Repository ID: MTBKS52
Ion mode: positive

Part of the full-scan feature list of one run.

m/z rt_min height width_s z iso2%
147.970 6.92 6.1e0 4 - -
117.964 6.92 5.1e0 5 - -
112.964 6.93 1.4e1 4 - -
111.519 6.93 1.1e1 9 - -
101.012 6.93 5.1e0 3 - -
149.959 6.93 5.1e0 6 - -
100.015 6.93 4.1e0 5 - -
110.019 6.95 2.5e1 27 - -
114.976 6.95 7.1e0 4 - -
115.966 6.96 1.9e1 5 - -
101.509 6.96 4.1e0 2 - -
599.311 6.97 2.1e1 6 - -
131.973 6.97 7.1e0 6 - -
137.963 6.97 5.1e0 4 - -
143.041 6.97 4.5e0 5 - -
262.859 6.97 4.1e0 6 - -
144.983 6.97 3.0e0 6 - -
143.961 6.98 1.1e1 4 - -
110.020 6.99 2.4e1 4 - -
135.945 6.99 3.0e0 4 - -
557.168 7.00 1.2e1 8 - -
151.946 7.01 2.0e0 5 - -
112.018 7.02 3.4e1 11 - -
130.010 7.02 1.1e1 5 - -
112.015 7.03 3.6e1 9 - -
100.509 7.03 2.0e1 15 - -
111.988 7.04 2.0e1 7 - -
182.978 7.04 1.6e1 4 - -
110.018 7.05 2.1e1 5 - -
129.956 7.06 4.1e0 6 - -
169.983 7.07 2.1e1 10 - -
112.520 7.07 7.8e0 6 - -
111.524 7.08 1.1e1 3 - -
117.935 7.08 1.1e1 4 - -
117.968 7.09 1.0e1 5 - -
110.525 7.09 6.1e0 4 - -
140.994 7.09 4.1e0 3 - -
160.975 7.09 4.1e0 3 - -
156.970 7.10 1.6e1 7 - -
713.368 7.12 1.9e1 7 - -
241.882 7.12 1.4e1 4 - -
386.167 7.12 6.1e0 2 - -
149.135 7.13 2.9e1 6 - -
715.373 7.13 1.6e1 3 - -
135.117 7.13 1.2e1 5 - -
235.176 7.13 1.0e1 6 - -
391.158 7.13 3.2e0 6 - -
257.189 7.14 1.3e1 5 - -
157.004 7.14 5.1e0 4 - -
124.958 7.14 4.1e0 6 - -
109.104 7.14 3.0e0 6 - -
385.155 7.15 3.3e1 5 - -
143.959 7.15 1.0e1 4 - -
171.993 7.15 1.3e1 5 - -
167.137 7.15 6.1e0 4 - -
145.974 7.15 4.1e0 5 - -
111.981 7.16 1.4e1 4 - -
114.980 7.16 8.1e0 7 - -
158.005 7.19 1.5e1 6 - -
315.230 7.19 6.1e0 4 - -
110.019 7.20 2.6e1 22 - -
156.968 7.20 1.2e1 7 - -
101.018 7.20 4.1e0 4 - -
163.042 7.20 8.1e0 4 - -
135.113 7.20 5.4e0 3 - -
236.181 7.21 5.1e0 4 - -
516.203 7.22 5.1e0 4 - -
236.945 7.23 6.2e0 6 - -
140.957 7.23 5.1e0 6 - -
102.014 7.24 7.8e0 5 - -
259.902 7.24 6.1e0 5 - -
171.996 7.25 1.8e1 9 - -
661.274 7.25 7.1e0 5 - -
147.968 7.25 4.1e0 7 - -
114.015 7.25 3.0e0 6 - -
115.964 7.26 1.5e1 15 - -
111.523 7.26 1.4e1 5 - -
113.020 7.26 8.1e0 4 - -
126.955 7.26 6.3e0 4 - -
139.991 7.27 1.7e1 10 - -
153.991 7.27 6.1e0 6 - -
169.980 7.28 2.2e1 8 - -
112.962 7.29 1.5e1 4 - -
102.090 7.30 4.1e0 3 - -
124.962 7.30 3.0e0 5 - -
153.966 7.31 4.1e0 6 - -
112.515 7.31 6.1e0 3 - -
112.522 7.32 6.1e0 4 - -
127.967 7.32 5.1e0 6 - -
143.955 7.33 9.1e0 5 - -
131.976 7.34 8.1e0 6 - -
163.982 7.34 3.0e0 7 - -
184.984 7.35 1.0e1 6 - -
130.010 7.35 8.1e0 7 - -
117.936 7.35 7.1e0 7 - -
258.892 7.36 1.2e1 8 - -
111.985 7.37 2.9e1 3 - -
111.519 7.37 1.0e1 11 - -
142.986 7.37 4.9e0 4 - -
102.507 7.37 2.0e0 3 - -
187.964 7.38 6.1e0 4 - -
158.004 7.39 1.3e1 6 - -
102.091 7.40 6.1e0 12 - -
165.985 7.40 5.4e0 8 - -
117.967 7.42 6.3e0 4 - -
147.969 7.42 7.2e0 6 - -
110.519 7.42 4.1e0 2 - -
101.011 7.42 3.0e0 4 - -
182.986 7.43 2.5e1 7 - -
100.509 7.43 1.9e1 16 - -
115.966 7.43 1.6e1 3 - -
109.517 7.44 3.0e0 5 - -
169.980 7.45 1.7e1 14 - -
303.886 7.45 1.2e1 4 - -
113.020 7.45 5.1e0 3 - -
114.018 7.46 4.1e0 4 - -
113.019 7.47 8.3e0 5 - -
102.511 7.47 4.1e0 3 - -
165.130 7.48 2.0e1 7 - -
185.980 7.48 5.1e0 3 - -
129.955 7.48 5.1e0 5 - -
112.960 7.48 1.4e1 6 - -
143.962 7.48 1.3e1 4 - -
142.965 7.48 5.1e0 4 - -
243.890 7.50 6.1e0 4 - -
167.970 7.50 2.0e0 3 - -
184.982 7.51 1.0e1 3 - -
110.520 7.51 4.1e0 4 - -
241.882 7.52 1.5e1 7 - -
115.968 7.52 1.4e1 8 - -
110.020 7.53 1.5e1 3 - -
112.516 7.53 7.1e0 8 - -
110.961 7.53 3.0e0 5 - -
267.075 7.53 2.6e1 5 - -
717.395 7.55 2.1e1 4 - -
213.147 7.55 1.0e1 6 - -
196.588 7.55 9.1e0 6 - -
385.174 7.56 3.3e1 9 - -
159.120 7.56 2.0e1 5 - -
156.971 7.57 1.9e1 3 - -
114.974 7.57 1.2e1 11 - -
115.964 7.58 1.5e1 8 - -
481.324 7.58 1.3e1 4 - -
133.105 7.58 1.1e1 4 - -
171.100 7.58 1.1e1 4 - -
111.084 7.58 4.1e0 5 - -
124.951 7.58 3.0e0 7 - -
171.105 7.59 8.1e0 6 - -
112.522 7.59 5.8e0 5 - -
325.096 7.59 5.1e0 3 - -
301.257 7.60 5.1e0 4 - -
113.011 7.63 6.2e0 6 - -
596.332 7.63 4.1e0 5 - -
135.123 7.64 1.3e1 10 - -
177.120 7.64 6.1e0 4 - -
652.252 7.64 3.0e0 6 - -
599.314 7.64 3.1e1 5 - -
601.313 7.64 1.4e1 5 - -
271.088 7.65 3.5e1 8 - -
273.079 7.65 2.0e1 5 - -
133.101 7.65 1.3e1 4 - -
277.106 7.65 8.1e0 4 - -
158.006 7.66 1.6e1 7 - -
119.088 7.66 1.4e1 4 - -
105.069 7.66 1.0e1 3 - -
237.152 7.67 8.1e0 3 - -
113.097 7.67 5.1e0 5 - -
100.511 7.69 1.6e1 14 - -
145.930 7.69 1.1e1 5 - -
112.517 7.69 9.1e0 4 - -
278.227 7.69 5.5e0 4 - -
201.027 7.69 4.8e0 5 - -
176.965 7.69 4.1e0 3 - -
115.968 7.70 1.6e1 3 - -
121.103 7.70 7.1e0 2 - -
110.518 7.70 3.0e0 4 - -
196.003 7.71 3.0e0 6 - -
115.964 7.72 1.7e1 4 - -
273.085 7.72 1.1e1 4 - -
110.518 7.72 3.0e0 4 - -
790.051 7.72 3.0e0 4 - -
119.087 7.73 8.5e0 4 - -
102.010 7.73 5.1e0 4 - -
184.987 7.74 1.7e1 3 - -
130.002 7.74 8.5e0 6 - -
111.518 7.75 1.2e1 5 - -
102.129 7.75 5.5e0 5 - -
137.988 7.75 6.1e0 5 - -
112.522 7.76 8.1e0 5 - -
110.523 7.79 6.1e0 3 - -
155.976 7.79 5.1e0 3 - -
169.983 7.80 2.2e1 9 - -
156.969 7.80 1.7e1 9 - -
140.994 7.80 7.1e0 5 - -
112.960 7.81 2.0e1 7 - -
154.991 7.81 1.9e1 4 - -
149.951 7.81 8.7e0 4 - -
187.968 7.81 9.1e0 2 - -
140.962 7.81 8.1e0 3 - -
110.516 7.81 5.1e0 5 - -
101.962 7.81 2.0e0 4 - -
115.964 7.82 1.7e1 4 - -
680.273 7.84 1.3e1 3 - -
145.936 7.85 1.6e1 6 - -
113.019 7.85 1.0e1 3 - -
100.013 7.85 4.1e0 6 - -
101.010 7.85 3.0e0 8 - -
109.102 7.86 3.0e0 6 - -
159.961 7.87 1.2e1 5 - -
117.937 7.87 9.1e0 4 - -
103.956 7.87 3.0e0 5 - -
142.967 7.88 1.3e1 4 - -
568.310 7.89 2.4e1 5 - -
110.022 7.89 2.4e1 3 - -
100.510 7.90 2.1e1 8 - -
607.312 7.90 1.7e1 3 - -
257.228 7.91 2.9e1 7 - -
182.986 7.91 1.7e1 6 - -
682.285 7.91 1.2e1 4 - -
102.097 7.91 4.1e0 4 - -
146.966 7.91 3.0e0 5 - -
100.016 7.91 9.1e0 3 - -
184.987 7.92 1.3e1 4 - -
141.003 7.92 6.1e0 2 - -
129.960 7.92 5.1e0 8 - -
112.519 7.93 6.3e0 4 - -
679.276 7.94 1.4e1 6 - -
117.940 7.96 5.1e0 6 - -
302.257 7.97 1.2e1 4 - -
163.987 7.97 3.0e0 6 - -
154.995 7.98 2.1e1 11 - -
158.004 7.98 1.7e1 19 - -
142.975 7.98 8.1e0 5 - -
621.253 7.98 5.1e0 5 - -
102.509 7.98 3.0e0 5 - -
112.962 7.99 1.7e1 6 - -
109.038 7.99 2.0e0 4 - -
100.511 8.00 1.9e1 17 - -
130.009 8.00 1.0e1 4 - -
139.991 8.01 1.7e1 15 - -
680.270 8.01 8.1e0 5 - -
641.248 8.01 5.1e0 5 - -
112.517 8.02 7.3e0 3 - -
565.289 8.02 5.1e0 5 - -
391.283 8.02 4.1e0 4 - -
110.966 8.02 3.0e0 4 - -
143.967 8.02 1.6e1 7 - -
117.959 8.03 1.2e1 2 - -
102.505 8.03 3.0e0 5 - -
111.985 8.04 2.6e1 12 - -
110.017 8.04 2.4e1 4 - -
137.989 8.04 5.1e0 4 - -
110.518 8.06 7.1e0 5 - -
102.007 8.07 5.1e0 4 - -
110.020 8.08 2.9e1 6 - -
258.884 8.08 1.3e1 5 - -
112.958 8.08 1.1e1 3 - -
262.877 8.08 4.1e0 3 - -
301.887 8.08 3.0e0 3 - -
245.871 8.08 5.1e0 4 - -
201.013 8.09 9.1e0 4 - -
185.980 8.09 4.1e0 5 - -
182.983 8.13 2.1e1 4 - -
178.995 8.13 4.1e0 4 - -
131.972 8.13 6.1e0 4 - -
102.039 8.14 6.1e0 4 - -
100.016 8.14 6.1e0 8 - -
153.977 8.14 4.5e0 6 - -
184.989 8.15 1.5e1 6 - -
149.958 8.15 9.3e0 4 - -
138.976 8.16 4.1e0 3 - -
143.957 8.17 1.3e1 4 - -
102.128 8.17 5.1e0 7 - -
111.986 8.18 2.1e1 3 - -
171.150 8.18 6.1e0 4 - -
156.972 8.19 1.2e1 5 - -
179.990 8.19 3.0e0 4 - -
159.969 8.19 1.8e1 5 - -
149.018 8.19 4.4e0 4 - -
154.996 8.20 3.1e1 10 - -
145.928 8.20 1.3e1 4 - -
114.972 8.21 8.1e0 6 - -
185.987 8.21 4.1e0 4 - -
171.098 8.21 2.0e0 4 - -
112.521 8.23 1.1e1 12 - -
140.999 8.24 1.0e1 3 - -
1668.013 8.24 2.0e0 3 - -
111.982 8.27 2.6e1 7 - -
143.957 8.27 1.7e1 5 - -
187.968 8.27 1.0e1 2 - -
151.952 8.27 4.1e0 4 - -
100.011 8.28 5.2e0 4 - -
102.094 8.28 5.1e0 6 - -
128.041 8.28 2.0e0 4 - -
112.957 8.29 1.3e1 3 - -
140.965 8.29 7.2e0 3 - -
142.999 8.29 3.0e0 4 - -
199.174 8.29 3.0e0 5 - -
101.511 8.30 3.0e0 4 - -
112.517 8.31 8.0e0 9 - -
190.942 8.31 2.0e0 6 - -
114.973 8.32 8.4e0 3 - -
157.999 8.33 1.6e1 5 - -
101.009 8.33 4.1e0 5 - -
169.980 8.34 2.3e1 4 - -
111.520 8.34 2.0e1 21 - -
115.967 8.35 2.0e1 11 - -
113.019 8.35 7.1e0 4 - -
164.005 8.35 4.1e0 6 - -
110.019 8.36 3.2e1 31 - -
153.990 8.36 7.9e0 3 - -
111.986 8.38 2.0e1 6 - -
241.885 8.38 1.9e1 3 - -
171.992 8.38 1.6e1 9 - -
102.016 8.38 9.4e0 7 - -
102.098 8.38 7.0e0 3 - -
145.934 8.39 1.3e1 4 - -
140.993 8.39 1.2e1 6 - -
101.506 8.39 5.5e0 3 - -
100.958 8.39 3.3e0 2 - -
159.968 8.41 2.0e1 16 - -
165.987 8.41 7.5e0 4 - -
100.509 8.41 2.3e1 14 - -
102.092 8.41 8.1e0 4 - -
112.961 8.42 1.7e1 13 - -
169.981 8.44 2.1e1 11 - -
258.894 8.44 1.2e1 4 - -
100.011 8.44 8.1e0 4 - -
167.985 8.44 4.1e0 4 - -
110.022 8.46 2.2e1 8 - -
184.978 8.46 2.0e1 4 - -
110.520 8.46 4.1e0 10 - -
453.787 8.46 2.0e0 4 - -
154.992 8.46 2.1e1 7 - -
153.984 8.46 7.1e0 3 - -
101.009 8.47 5.1e0 5 - -
238.953 8.48 3.0e0 4 - -
109.017 8.51 2.0e0 5 - -
137.977 8.52 6.1e0 4 - -
213.886 8.52 4.1e0 6 - -
158.002 8.53 1.2e1 7 - -
114.020 8.53 2.0e0 3 - -
139.990 8.54 2.5e1 12 - -
115.965 8.54 2.2e1 5 - -
236.939 8.57 9.1e0 3 - -
100.507 8.57 2.3e1 4 - -
155.000 8.58 1.7e1 3 - -
110.518 8.58 6.1e0 3 - -
102.011 8.59 6.8e0 2 - -
100.964 8.59 3.0e0 5 - -
100.513 8.60 1.7e1 4 - -
147.971 8.61 4.1e0 5 - -
115.965 8.62 2.1e1 4 - -
130.009 8.63 9.1e0 5 - -
109.520 8.63 5.1e0 3 - -
171.996 8.63 1.5e1 6 - -
112.519 8.63 1.2e1 9 - -
262.881 8.63 6.1e0 4 - -
153.024 8.63 3.0e0 4 - -
101.072 8.64 6.1e0 9 - -
303.884 8.65 1.4e1 6 - -
111.982 8.66 2.4e1 7 - -
165.987 8.66 8.1e0 7 - -
169.979 8.68 2.4e1 11 - -
143.961 8.68 1.8e1 6 - -
113.020 8.68 1.0e1 7 - -
231.894 8.68 3.0e0 3 - -
243.906 8.68 5.2e0 5 - -
124.949 8.68 4.1e0 4 - -
114.085 8.72 2.0e0 3 - -
110.521 8.74 6.2e0 2 - -
265.104 8.74 4.1e0 5 - -
182.976 8.74 2.0e1 6 - -
158.007 8.75 1.5e1 10 - -
100.510 8.76 2.3e1 8 - -
111.517 8.76 1.4e1 3 - -
112.522 8.76 8.6e0 5 - -
124.957 8.76 5.1e0 4 - -
102.011 8.77 8.1e0 6 - -
142.965 8.78 7.1e0 5 - -
139.992 8.79 2.6e1 5 - -
102.513 8.79 4.1e0 4 - -
100.957 8.79 4.1e0 5 - -
113.104 8.79 2.0e0 4 - -
165.989 8.80 9.5e0 4 - -
101.014 8.80 4.1e0 4 - -
115.968 8.81 2.4e1 8 - -
111.985 8.81 2.1e1 4 - -
184.990 8.81 1.4e1 5 - -
143.041 8.81 8.3e0 3 - -
294.853 8.82 2.0e0 6 - -
101.504 8.85 3.0e0 5 - -
154.993 8.85 2.9e1 7 - -
158.004 8.85 1.5e1 12 - -
253.918 8.85 4.1e0 5 - -
112.961 8.86 1.5e1 5 - -
200.998 8.86 7.1e0 3 - -
100.510 8.87 2.6e1 14 - -
165.990 8.87 7.1e0 3 - -
139.991 8.88 2.4e1 7 - -
